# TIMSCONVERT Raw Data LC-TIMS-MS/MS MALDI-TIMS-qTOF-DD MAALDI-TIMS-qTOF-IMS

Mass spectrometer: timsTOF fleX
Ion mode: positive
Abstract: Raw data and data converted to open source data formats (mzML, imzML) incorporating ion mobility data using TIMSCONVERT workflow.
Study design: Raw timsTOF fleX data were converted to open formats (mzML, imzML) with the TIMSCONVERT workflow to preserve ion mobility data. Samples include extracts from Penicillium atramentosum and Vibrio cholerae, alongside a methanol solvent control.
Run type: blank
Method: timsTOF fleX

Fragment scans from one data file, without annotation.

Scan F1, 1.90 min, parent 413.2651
mass/charge	rel. int.
110.979	176
310.164	101
371.252	63
389.213	70
395.382	126
413.264	335
413.267	999
413.270	840

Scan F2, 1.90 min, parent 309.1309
mass/charge	rel. int.
98.978	283
114.919	279
116.930	248
144.928	47
208.009	208
208.869	244
208.876	484
210.866	177
228.029	197
309.133	999
309.135	515

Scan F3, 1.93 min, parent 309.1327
mass/charge	rel. int.
122.977	133
131.977	82
186.830	62
206.887	16
221.053	88
228.939	114
228.979	139
250.804	68
250.809	52
274.932	93
275.082	92
287.083	17
291.056	49
292.052	90
309.133	999
309.135	641

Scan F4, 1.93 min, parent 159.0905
mass/charge	rel. int.
98.017	264
103.057	284
113.038	201
115.055	999
115.058	309
116.059	271
116.061	187
116.064	649
118.076	219
130.065	420
130.067	546
130.069	420
132.084	189
141.058	275
142.068	180
143.076	277
156.072	185
159.093	598

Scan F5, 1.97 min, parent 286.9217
mass/charge	rel. int.
111.048	150
123.081	217
130.888	255
130.892	265
167.147	303
204.890	999
204.892	236
205.041	32
206.889	271
222.899	227
228.055	204
246.877	35
246.957	169
247.026	93
247.089	201
268.910	214
269.141	243

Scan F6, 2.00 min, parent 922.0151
mass/charge	rel. int.
758.643	30
775.682	64
814.580	47
815.469	63
843.555	33
845.594	63
846.706	76
879.533	14
922.002	559
922.011	578
922.021	999

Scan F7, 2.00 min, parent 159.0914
mass/charge	rel. int.
103.054	222
103.057	587
104.060	217
115.053	397
115.055	802
115.057	784
115.058	531
116.052	204
116.064	246
130.063	195
130.065	999
130.067	224
143.076	217
143.078	246
159.089	246
159.091	231
159.093	596
159.095	325

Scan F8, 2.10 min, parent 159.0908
mass/charge	rel. int.
103.055	516
104.047	263
113.042	160
114.048	204
115.055	999
115.067	130
116.062	339
117.057	267
117.060	339
126.051	152
129.056	251
129.062	193
130.067	590
140.052	160
141.068	164
142.066	386
143.076	390
157.080	130

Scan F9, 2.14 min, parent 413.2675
mass/charge	rel. int.
114.972	152
115.960	452
116.968	107
282.251	113
301.144	232
302.149	62
330.164	115
351.289	92
352.285	156
371.194	119
371.197	103
371.210	121
372.233	56
389.203	101
413.264	335
413.267	280
413.270	999
413.273	849

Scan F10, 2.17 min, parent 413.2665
mass/charge	rel. int.
413.010	52
413.138	83
413.257	254
413.267	999
413.270	278
413.273	246
413.277	182
413.289	242

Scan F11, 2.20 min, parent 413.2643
mass/charge	rel. int.
189.007	165
330.170	271
350.129	102
372.203	44
413.260	296
413.264	359
413.270	999

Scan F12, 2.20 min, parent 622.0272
mass/charge	rel. int.
125.996	81
147.958	78
501.787	66
524.691	57
528.742	72
540.004	56
540.713	130
542.599	57
560.674	78
575.677	66
581.671	63
605.712	63
612.745	89
614.710	55
622.023	350
622.027	453
622.031	999
622.035	647

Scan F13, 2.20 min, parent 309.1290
mass/charge	rel. int.
117.098	276
121.071	355
123.014	190
132.088	262
150.892	220
170.045	262
172.946	217
184.833	227
197.054	203
204.842	251
206.887	196
214.882	265
216.865	207
228.934	217
228.948	317
246.957	265
309.130	431
309.133	999

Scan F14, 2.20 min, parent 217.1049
mass/charge	rel. int.
95.087	154
116.934	137
129.957	269
133.931	364
133.989	269
134.090	285
134.830	34
138.955	322
140.959	162
141.070	201
152.956	215
156.965	246
158.928	70
217.102	160
217.105	316
217.107	999

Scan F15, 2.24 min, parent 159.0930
mass/charge	rel. int.
102.047	138
103.057	401
104.060	162
113.042	115
114.050	119
115.055	649
115.058	689
116.052	193
116.062	327
117.059	364
130.065	571
130.076	181
131.073	245
140.067	142
141.058	236
141.062	185
143.076	349
159.095	999

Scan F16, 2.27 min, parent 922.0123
mass/charge	rel. int.
740.610	85
787.606	42
806.657	115
826.458	42
829.587	18
850.951	105
863.554	46
889.553	83
902.628	48
922.002	199
922.006	892
922.011	305
922.016	622
922.021	999
922.026	150

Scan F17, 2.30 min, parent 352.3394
mass/charge	rel. int.
97.102	626
99.063	999
99.066	276
100.063	272
101.077	342
101.079	740
113.080	333
127.094	390
231.221	298
311.312	780
311.323	368
311.326	272
312.317	644
329.309	294
329.326	377
329.332	294
352.335	500
352.344	416

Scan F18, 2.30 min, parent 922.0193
mass/charge	rel. int.
439.446	16
770.550	97
786.649	79
799.680	17
826.499	117
839.667	93
848.560	51
874.637	70
881.666	76
886.675	85
887.532	79
922.006	742
922.011	560
922.016	390
922.021	999
922.026	454
922.030	200

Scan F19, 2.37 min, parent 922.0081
mass/charge	rel. int.
777.505	69
823.626	54
827.372	39
828.658	62
844.445	60
856.714	33
879.631	82
883.577	78
900.540	69
922.006	463
922.011	673
922.016	999
922.021	465

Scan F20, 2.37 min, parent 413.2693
mass/charge	rel. int.
116.963	292
413.270	999

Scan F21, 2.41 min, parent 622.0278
mass/charge	rel. int.
470.736	85
515.716	71
526.785	85
528.771	90
532.754	80
534.765	86
539.824	86
544.770	73
550.757	70
552.807	80
560.782	93
568.676	75
574.703	81
574.794	73
622.023	245
622.027	126
622.031	999
622.035	437

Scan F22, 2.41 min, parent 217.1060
mass/charge	rel. int.
120.956	225
122.951	183
122.956	111
132.961	69
133.927	270
134.944	175
134.947	180
135.930	162
140.961	291
217.102	212
217.105	350
217.107	999
217.109	270

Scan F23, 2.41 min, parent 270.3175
mass/charge	rel. int.
158.156	86
270.314	155
270.317	999
270.319	463

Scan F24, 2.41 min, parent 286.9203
mass/charge	rel. int.
131.071	363
153.126	339
201.080	302
204.892	999
204.894	292
206.889	240
208.110	283
271.047	189

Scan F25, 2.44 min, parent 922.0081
mass/charge	rel. int.
589.810	94
678.523	72
698.617	130
806.568	49
811.530	96
822.497	87
840.615	91
844.509	51
853.701	87
860.705	25
865.599	55
881.540	25
920.294	21
922.002	206
922.006	999
922.011	465
922.016	680
922.021	476

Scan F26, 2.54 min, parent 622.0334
mass/charge	rel. int.
105.988	49
106.048	57
496.773	38
505.749	47
509.748	38
516.768	45
536.810	46
543.723	50
552.821	62
556.860	50
564.782	59
584.671	45
592.677	42
615.725	40
622.027	227
622.031	999
622.035	755
622.039	319

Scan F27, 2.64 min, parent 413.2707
mass/charge	rel. int.
96.962	252
115.958	290
115.962	97
129.058	368
130.157	175
301.141	219
308.144	323
355.183	130
373.344	37
413.267	646
413.270	197
413.273	999

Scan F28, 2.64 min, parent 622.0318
mass/charge	rel. int.
222.882	48
390.742	45
432.786	62
523.030	46
540.757	39
541.775	48
542.614	39
542.728	49
554.792	51
554.852	49
559.683	44
574.706	42
600.713	45
608.750	59
622.027	444
622.031	471
622.035	999
622.039	297

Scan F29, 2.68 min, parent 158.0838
mass/charge	rel. int.
103.054	217
106.066	93
113.042	421
115.055	554
115.057	861
130.063	162
130.065	438
130.067	999
140.052	74
141.058	199
141.060	118
142.057	157
142.059	157
142.068	172
142.074	167
158.080	135
158.084	554
158.086	622

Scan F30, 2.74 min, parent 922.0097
mass/charge	rel. int.
655.647	135
746.664	133
763.403	21
779.538	93
809.559	21
810.513	97
833.460	95
860.404	59
861.447	99
877.678	93
884.869	72
903.677	80
921.997	238
922.002	208
922.006	540
922.011	372
922.016	869
922.021	999

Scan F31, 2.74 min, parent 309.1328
mass/charge	rel. int.
134.944	165
188.923	221
192.879	151
209.942	159
216.830	202
226.897	84
228.936	157
248.808	129
248.880	104
248.918	170
249.946	51
250.811	114
250.901	104
269.009	100
309.133	999
309.135	288

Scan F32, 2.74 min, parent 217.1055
mass/charge	rel. int.
112.922	135
116.934	203
133.925	265
133.929	145
134.946	193
137.891	154
138.955	273
139.955	203
156.963	205
156.969	147
157.963	181
157.965	164
158.924	208
190.052	239
199.999	140
217.105	362
217.107	999
217.109	389

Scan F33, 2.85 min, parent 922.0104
mass/charge	rel. int.
582.537	43
753.646	42
768.678	87
769.502	82
775.480	64
836.666	73
860.599	15
863.661	65
922.002	629
922.006	306
922.011	999
922.016	974
922.021	478

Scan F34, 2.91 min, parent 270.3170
mass/charge	rel. int.
153.130	73
186.224	89
219.212	56
225.224	80
270.314	148
270.317	416
270.319	999

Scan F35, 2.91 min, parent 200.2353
mass/charge	rel. int.
116.146	999

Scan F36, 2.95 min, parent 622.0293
mass/charge	rel. int.
509.719	84
518.746	69
526.734	86
533.808	78
541.742	86
541.757	67
544.803	78
555.764	46
561.778	50
562.749	96
563.720	68
581.771	56
582.712	59
583.731	49
622.023	182
622.027	668
622.031	482
622.035	999

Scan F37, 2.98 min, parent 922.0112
mass/charge	rel. int.
96.007	23
702.490	20
726.750	43
764.155	20
811.687	90
824.719	63
828.699	92
846.839	69
868.600	83
889.520	22
922.006	999
922.011	360
922.016	974
922.021	717

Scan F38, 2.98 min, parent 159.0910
mass/charge	rel. int.
102.047	262
103.055	446
115.051	250
115.055	839
115.057	449
115.060	280
116.066	265
117.057	458
119.088	277
130.067	999
130.069	743
131.076	253
142.066	294
143.074	327
159.089	773
159.091	416
159.093	951
159.095	568

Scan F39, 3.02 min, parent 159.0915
mass/charge	rel. int.
103.055	285
103.057	203
106.066	157
114.047	148
115.053	191
115.055	502
115.057	999
115.058	436
116.062	222
116.064	269
117.059	246
117.067	162
141.055	145
142.066	365
142.070	228
159.091	185
159.093	294
159.095	290

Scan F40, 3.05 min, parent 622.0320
mass/charge	rel. int.
125.992	54
125.994	76
191.978	88
457.709	58
483.750	77
518.771	44
534.729	95
539.673	57
549.742	54
564.719	72
565.692	64
583.800	59
604.643	52
622.023	133
622.027	999
622.031	502
622.035	457
622.039	401

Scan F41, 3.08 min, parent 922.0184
mass/charge	rel. int.
136.038	90
702.528	21
763.569	41
768.525	41
821.727	108
827.585	50
830.515	46
922.011	999
922.021	549

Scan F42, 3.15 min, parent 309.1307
mass/charge	rel. int.
101.060	108
113.967	83
118.930	240
144.928	25
184.838	163
202.845	91
207.984	50
250.806	62
250.809	103
250.841	105
270.015	64
309.130	258
309.133	999

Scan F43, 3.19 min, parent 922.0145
mass/charge	rel. int.
95.013	125
761.492	18
778.651	60
781.551	72
802.507	34
820.816	83
824.506	16
825.464	42
849.532	99
861.536	20
922.002	247
922.006	311
922.011	148
922.016	636
922.021	999
922.026	361

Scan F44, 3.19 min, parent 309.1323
mass/charge	rel. int.
116.930	206
119.087	213
129.074	151
131.908	238
140.918	183
167.015	109
178.968	141
224.901	179
246.925	191
255.015	164
309.130	330
309.133	260
309.135	999

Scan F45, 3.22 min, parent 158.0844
mass/charge	rel. int.
103.055	263
105.070	148
106.066	220
106.067	414
115.055	448
115.057	999
115.058	313
116.052	152
117.059	152
130.065	344
130.069	283
130.072	220
131.075	183
142.066	181
143.076	396
143.078	265
158.086	244
158.088	220

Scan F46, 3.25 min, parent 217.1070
mass/charge	rel. int.
97.001	114
116.924	112
122.909	153
138.953	211
138.955	195
140.899	77
150.938	50
156.963	147
156.965	299
156.967	118
157.967	139
161.058	118
174.972	70
174.978	48
217.107	999
217.109	373

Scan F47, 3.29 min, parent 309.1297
mass/charge	rel. int.
96.043	190
98.974	134
98.989	142
114.919	175
151.010	159
152.952	161
160.926	146
164.924	140
168.983	138
188.825	165
226.010	161
250.956	171
251.124	151
269.089	165
291.113	180
309.127	322
309.130	301
309.133	999

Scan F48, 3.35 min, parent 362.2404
mass/charge	rel. int.
105.033	433
105.070	524
105.072	325
131.004	265
194.859	307
228.893	319
242.793	283
242.795	403
244.883	457
263.039	517
278.982	385
279.965	343
286.884	379
303.981	626
321.890	295
362.237	553
362.240	999
362.243	271

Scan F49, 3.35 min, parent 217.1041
mass/charge	rel. int.
97.992	182
118.924	149
120.941	115
120.944	182
134.944	113
134.946	163
138.892	62
138.953	151
155.072	156
156.963	158
158.924	154
168.129	228
217.105	415
217.107	999

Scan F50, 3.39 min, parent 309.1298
mass/charge	rel. int.
113.964	74
114.921	161
115.007	137
118.912	141
123.121	114
170.973	76
182.017	130
184.833	69
211.095	211
227.056	99
228.936	123
233.157	155
248.073	181
250.956	56
253.109	211
268.056	159
292.055	94
309.133	999

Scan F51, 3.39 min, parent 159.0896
mass/charge	rel. int.
103.054	157
106.066	151
114.050	122
115.053	199
115.055	999
115.057	294
115.058	242
117.048	120
117.059	145
126.045	221
132.084	139
132.086	184
140.054	157
141.057	174
141.060	267
143.079	221
159.091	494
159.093	385

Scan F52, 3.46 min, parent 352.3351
mass/charge	rel. int.
97.102	379
99.063	484
99.065	373
99.066	379
111.119	280
111.121	225
143.127	234
309.299	176
311.309	410
311.312	247
311.315	796
311.318	999
311.326	204
313.317	179
329.323	253
329.329	216
329.332	404
330.325	256

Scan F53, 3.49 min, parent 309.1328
mass/charge	rel. int.
102.941	132
103.057	122
105.070	140
114.919	115
124.082	117
145.018	86
158.046	125
160.926	75
188.918	90
188.923	261
206.889	68
228.069	159
228.896	86
231.848	107
269.992	90
309.130	486
309.133	999
309.135	642

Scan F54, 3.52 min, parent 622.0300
mass/charge	rel. int.
99.995	84
158.969	48
182.975	44
332.814	58
477.991	76
527.801	70
540.613	31
541.646	37
548.620	59
561.576	60
562.779	46
567.757	39
605.782	53
622.023	239
622.027	373
622.031	999
622.035	668
622.039	270

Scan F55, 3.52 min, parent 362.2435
mass/charge	rel. int.
105.070	129
110.029	46
165.094	59
194.925	58
206.996	37
214.970	70
224.954	37
225.058	50
242.790	42
242.795	57
286.949	65
300.843	73
304.993	43
321.136	41
345.161	49
362.240	407
362.243	574
362.246	999

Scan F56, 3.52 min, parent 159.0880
mass/charge	rel. int.
102.047	113
103.054	119
104.047	107
106.067	199
107.074	107
115.055	999
117.060	119
118.068	103
127.055	143
130.067	377
131.071	99
132.081	99
140.050	143
141.058	296
142.068	159
143.074	169
157.078	116
159.085	203

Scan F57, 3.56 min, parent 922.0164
mass/charge	rel. int.
642.526	88
748.769	55
768.398	14
796.631	57
819.581	69
843.628	91
862.654	48
888.601	81
922.011	999

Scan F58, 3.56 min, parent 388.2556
mass/charge	rel. int.
133.089	319
177.117	256
210.847	309
241.968	343
244.080	357
244.865	362
246.778	261
248.905	299
253.086	299
286.186	280
286.951	420
288.775	261
300.163	251
328.999	246
346.910	425
371.231	999
371.237	473
372.233	565

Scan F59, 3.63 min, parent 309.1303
mass/charge	rel. int.
100.011	193
127.007	208
140.918	146
146.063	181
222.993	117
226.040	350
226.045	139
226.875	178
226.899	146
227.862	109
228.055	263
246.872	208
249.951	146
251.124	221
269.987	263
309.127	449
309.130	999
309.133	208

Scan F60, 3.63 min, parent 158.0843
mass/charge	rel. int.
103.054	258
103.055	369
103.057	669
113.040	196
114.048	208
115.055	461
115.057	781
130.065	315
130.067	999
130.069	325
139.044	230
140.052	669
142.070	580
144.077	228
158.082	211
158.084	600
158.086	771
158.088	298

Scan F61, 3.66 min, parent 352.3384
mass/charge	rel. int.
95.088	387
99.062	999
99.065	449
111.118	400
113.073	255
113.080	321
113.084	339
127.094	581
309.305	277
311.312	981
311.315	577
311.318	264
312.314	427
329.320	264
329.323	739
329.329	528
330.328	273
330.331	480

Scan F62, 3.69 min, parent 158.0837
mass/charge	rel. int.
113.038	242
115.053	411
115.055	999
115.057	689
115.058	276
116.052	238
116.064	161
117.059	234
128.051	254
130.065	608
130.067	308
140.054	193
141.060	252
141.062	165
142.068	314
158.082	266
158.084	799
158.086	538

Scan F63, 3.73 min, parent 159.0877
mass/charge	rel. int.
95.051	259
96.074	210
102.049	185
103.057	355
104.051	259
113.040	192
114.048	321
115.055	831
117.057	328
118.068	217
130.067	999
131.062	165
140.054	175
141.057	190
142.053	244
142.066	343
143.076	212
157.084	175

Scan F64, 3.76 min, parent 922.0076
mass/charge	rel. int.
418.688	54
711.431	49
762.609	16
797.532	56
824.447	42
827.553	48
845.405	34
864.632	46
905.574	54
920.395	13
921.997	224
922.002	178
922.006	871
922.011	421
922.016	999
922.021	699

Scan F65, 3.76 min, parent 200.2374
mass/charge	rel. int.
116.144	28
200.236	194
200.238	862
200.241	999

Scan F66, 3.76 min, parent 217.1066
mass/charge	rel. int.
101.061	128
105.935	158
116.932	89
133.949	132
136.934	166
138.951	203
139.953	143
140.970	225
156.961	251
156.963	166
156.965	125
156.967	48
156.973	210
217.105	999
217.107	904
217.109	322

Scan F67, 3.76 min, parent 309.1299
mass/charge	rel. int.
98.989	109
114.970	104
139.078	126
145.018	150
169.022	140
185.138	106
185.888	36
224.899	109
226.956	106
227.061	73
266.991	78
269.040	113
309.133	999

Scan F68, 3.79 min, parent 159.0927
mass/charge	rel. int.
95.051	154
104.051	190
114.050	307
115.055	377
115.057	671
115.063	144
116.057	182
116.066	212
117.055	154
128.051	159
130.067	199
131.075	171
143.078	161
144.079	173
146.072	154
159.091	155
159.093	588
159.095	999

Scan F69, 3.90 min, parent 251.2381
mass/charge	rel. int.
125.135	307
126.100	119
251.237	296
251.239	853
251.242	999

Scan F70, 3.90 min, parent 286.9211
mass/charge	rel. int.
114.918	281
130.890	242
130.892	234
131.919	261
132.999	406
147.088	281
169.020	273
184.029	281
191.982	281
199.046	258
201.013	343
202.850	219
204.887	480
204.890	843
204.892	999
204.894	375
205.988	269
247.051	234

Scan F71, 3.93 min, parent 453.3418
mass/charge	rel. int.
98.072	195
113.110	151
114.092	774
114.094	854
114.096	406
114.097	239
115.096	169
131.118	175
209.169	271
210.153	179
265.040	149
322.250	161
435.328	191
435.335	183
453.338	187
453.341	547
453.345	999
453.348	489

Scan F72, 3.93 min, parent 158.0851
mass/charge	rel. int.
103.055	489
103.057	167
104.051	176
112.022	173
115.055	749
115.057	228
115.060	220
118.071	156
128.053	156
128.055	239
130.062	274
130.065	211
130.067	255
140.054	332
142.057	187
142.064	206
143.076	365
158.086	999

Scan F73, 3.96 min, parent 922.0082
mass/charge	rel. int.
480.863	47
544.593	11
647.696	50
680.467	27
726.716	24
771.371	63
776.523	46
871.514	38
922.002	292
922.006	999
922.011	417
922.016	584
922.021	719

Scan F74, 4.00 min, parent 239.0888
mass/charge	rel. int.
106.082	880
120.925	396
133.089	278
136.945	515
139.076	278
151.100	634
155.997	476
156.092	666
160.914	729
163.114	428
175.970	420
188.994	500
195.003	87
239.089	999
239.091	595
